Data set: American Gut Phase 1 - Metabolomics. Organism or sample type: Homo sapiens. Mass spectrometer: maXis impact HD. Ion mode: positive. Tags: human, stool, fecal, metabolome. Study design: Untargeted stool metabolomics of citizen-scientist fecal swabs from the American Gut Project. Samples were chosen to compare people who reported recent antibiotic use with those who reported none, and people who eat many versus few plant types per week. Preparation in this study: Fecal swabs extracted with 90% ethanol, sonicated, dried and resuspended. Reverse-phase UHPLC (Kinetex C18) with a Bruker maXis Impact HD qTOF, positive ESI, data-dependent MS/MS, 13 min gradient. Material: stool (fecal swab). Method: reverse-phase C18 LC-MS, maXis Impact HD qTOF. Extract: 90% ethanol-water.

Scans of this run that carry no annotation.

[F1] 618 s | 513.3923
strong (>30%): 119.0076 513.3872
medium (5-30%): 106.9634 168.0442 215.1990 244.9751 256.2632 283.2660 283.2883 303.2982

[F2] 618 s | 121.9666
strong (>30%): 121.9655
medium (5-30%): 121.0411

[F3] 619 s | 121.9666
strong (>30%): 121.9657
weak (<5%): 122.0730 122.0941

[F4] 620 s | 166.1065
strong (>30%): 124.0868
medium (5-30%): 108.0686 125.0720 148.0629 149.0234
weak (<5%): 148.0907

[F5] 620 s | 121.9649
strong (>30%): 121.9653
weak (<5%): 107.0665

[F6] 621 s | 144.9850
strong (>30%): 121.9657
medium (5-30%): 131.9611 144.9816

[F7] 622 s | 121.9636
strong (>30%): 121.9650
weak (<5%): 98.9483

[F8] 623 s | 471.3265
strong (>30%): 471.3315
medium (5-30%): 206.1054 303.1945 320.2396 454.3383 468.2631 469.3778 469.4243
weak (<5%): 268.0557 279.0385

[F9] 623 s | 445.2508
strong (>30%): 399.2325 443.3267
medium (5-30%): 205.0992 217.1253 244.0143 309.2022 311.0056 328.9893 400.2293 442.4170

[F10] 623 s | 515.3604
strong (>30%): 515.3552
medium (5-30%): 158.9669 210.1332 216.9225 346.9553 456.4625 474.9956 512.2150 512.5087 513.4245

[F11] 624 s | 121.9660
strong (>30%): 121.9651
weak (<5%): 103.9556 105.0691 107.0758 108.9431

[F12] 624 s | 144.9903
strong (>30%): 121.9660
medium (5-30%): 131.9616

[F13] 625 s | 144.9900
strong (>30%): 121.9658
medium (5-30%): 131.9607
weak (<5%): 123.9644

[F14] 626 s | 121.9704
strong (>30%): 121.9659
medium (5-30%): 122.0955

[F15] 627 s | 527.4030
strong (>30%): 527.4062
medium (5-30%): 101.0684 161.0546 226.9506 272.1803 283.2593 438.8259 513.3594 524.5007 525.2924

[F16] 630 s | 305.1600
strong (>30%): 305.1563
medium (5-30%): 113.0584 168.0346 170.0326 212.2312 243.0998 258.0027 265.0017 303.1412 303.1998

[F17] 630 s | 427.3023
strong (>30%): 427.3015
medium (5-30%): 90.9751 95.0876 161.0598 166.0840 226.9472 258.0131 258.1305 363.1989 411.3642

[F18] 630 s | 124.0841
strong (>30%): 124.0864
medium (5-30%): 123.0905 123.9638
weak (<5%): 124.0399 124.1553

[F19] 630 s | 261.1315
strong (>30%): 261.1319
medium (5-30%): 90.9731 91.9788 126.0251 131.0887 134.9808 244.1419
